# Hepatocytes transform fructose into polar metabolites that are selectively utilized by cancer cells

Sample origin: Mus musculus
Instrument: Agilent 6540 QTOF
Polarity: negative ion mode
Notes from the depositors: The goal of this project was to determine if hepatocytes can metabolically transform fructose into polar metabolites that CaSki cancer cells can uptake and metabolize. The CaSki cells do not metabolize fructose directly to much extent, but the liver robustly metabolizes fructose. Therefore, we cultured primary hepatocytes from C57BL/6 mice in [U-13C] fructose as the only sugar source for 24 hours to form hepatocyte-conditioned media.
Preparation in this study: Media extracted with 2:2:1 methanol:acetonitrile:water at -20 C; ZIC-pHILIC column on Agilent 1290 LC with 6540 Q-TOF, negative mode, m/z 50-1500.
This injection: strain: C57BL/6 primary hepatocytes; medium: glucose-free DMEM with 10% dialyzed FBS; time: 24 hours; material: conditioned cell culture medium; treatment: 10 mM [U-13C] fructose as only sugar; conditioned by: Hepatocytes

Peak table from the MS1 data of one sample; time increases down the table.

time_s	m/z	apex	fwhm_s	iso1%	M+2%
666	348.879	1.2e3	29	-	-
666	441.105	7.8e2	10	-	-
666	182.994	7.3e2	11	-	-
666	352.925	5.9e2	11	-	-
667	205.038	7.9e2	14	-	-
667	388.881	6.2e2	14	-	-
668	105.969	1.0e3	34	-	-
668	198.993	8.5e2	11	-	-
669	191.135	1.3e3	22	-	-
670	166.981	6.6e2	17	-	-
671	230.991	1.4e3	26	-	-
671	154.972	1.1e3	13	-	-
671	290.996	8.1e2	9	-	-
671	340.988	6.9e2	7	-	-
671	282.989	6.9e2	11	-	-
671	394.885	6.6e2	41	-	-
672	168.987	1.3e3	20	-	-
672	922.772	6.2e2	8	-	-
672	194.870	5.9e2	12	-	-
673	150.997	1.2e3	8	-	-
673	178.946	7.5e2	16	-	-
673	470.877	6.0e2	22	-	-
673	264.956	5.8e2	7	-	-
674	158.996	9.1e2	9	-	-
674	220.985	7.2e2	25	-	-
674	294.181	7.0e2	15	-	-
675	177.005	1.9e3	35	-	-
675	129.019	6.7e2	9	-	-
675	161.047	6.1e2	9	-	-
676	368.063	2.1e3	8	-	-
676	447.067	8.1e2	9	-	-
677	179.009	6.9e2	5	-	-
678	777.021	9.4e2	10	-	-
678	798.992	7.3e2	9	-	-
679	149.011	1.7e3	59	-	-
679	429.095	1.0e3	8	-	-
679	523.059	7.1e2	7	-	-
679	95.062	6.3e2	9	-	-
680	407.130	6.7e2	7	-	-
681	194.989	1.6e3	12	-	-
682	140.983	1.5e3	41	-	-
682	290.990	9.1e2	14	-	-
682	128.037	6.6e2	45	-	-
682	372.969	6.5e2	6	-	-
682	540.108	6.4e2	9	-	-
683	366.984	9.0e2	11	-	-
683	158.993	8.3e2	9	-	-
683	183.001	6.1e2	7	-	-
683	792.065	5.8e2	10	-	-
684	338.977	1.9e3	39	-	-
684	214.939	6.4e2	8	-	-
685	220.064	1.3e3	14	-	-
685	234.929	1.2e3	5	-	-
685	240.998	9.1e2	14	-	-
685	111.009	8.5e2	20	-	-
685	142.015	6.6e2	16	-	-
686	210.981	1.4e3	54	-	-
686	176.961	1.4e3	30	-	-
686	438.971	1.2e3	46	-	-
686	488.967	1.0e3	24	-	-
686	257.940	7.5e2	25	-	-
686	77.003	7.3e2	20	-	-
686	130.999	6.8e2	67	-	-
686	87.008	6.6e2	19	-	-
686	166.982	6.5e2	8	-	-
686	270.938	6.4e2	15	-	-
686	726.803	5.8e2	26	-	-
687	180.991	8.2e2	10	-	-
687	198.998	8.0e2	9	-	-
687	182.995	7.0e2	12	-	-
688	177.004	1.9e3	16	-	-
688	119.000	1.5e3	52	-	-
688	746.819	9.4e2	18	-	-
688	982.009	8.7e2	23	-	-
688	114.938	7.2e2	49	-	-
689	177.009	1.6e3	11	-	-
689	252.940	1.5e3	15	-	-
690	494.975	7.7e2	61	-	-
690	158.012	7.4e2	32	-	-
690	358.911	6.2e2	7	-	-
691	170.997	1.2e3	31	-	-
691	372.967	8.4e2	10	-	-
691	684.273	6.0e2	7	-	-
692	107.937	6.3e2	22	-	-
693	348.873	1.3e3	30	-	-
693	216.981	6.0e2	10	-	-
694	173.008	1.1e3	17	-	-
694	58.032	7.4e2	15	-	-
694	111.005	7.2e2	12	-	-
694	240.999	6.5e2	10	-	-
695	98.965	1.5e3	10	-	-
695	490.970	1.4e3	154	-	-
695	160.947	1.2e3	11	-	-
695	158.995	8.7e2	14	-	-
695	178.944	8.6e2	14	-	-
695	193.030	7.3e2	7	-	-
695	570.861	6.6e2	6	-	-
696	684.282	6.0e2	13	-	-
697	351.311	7.8e2	5	-	-
697	488.963	7.6e2	10	-	-
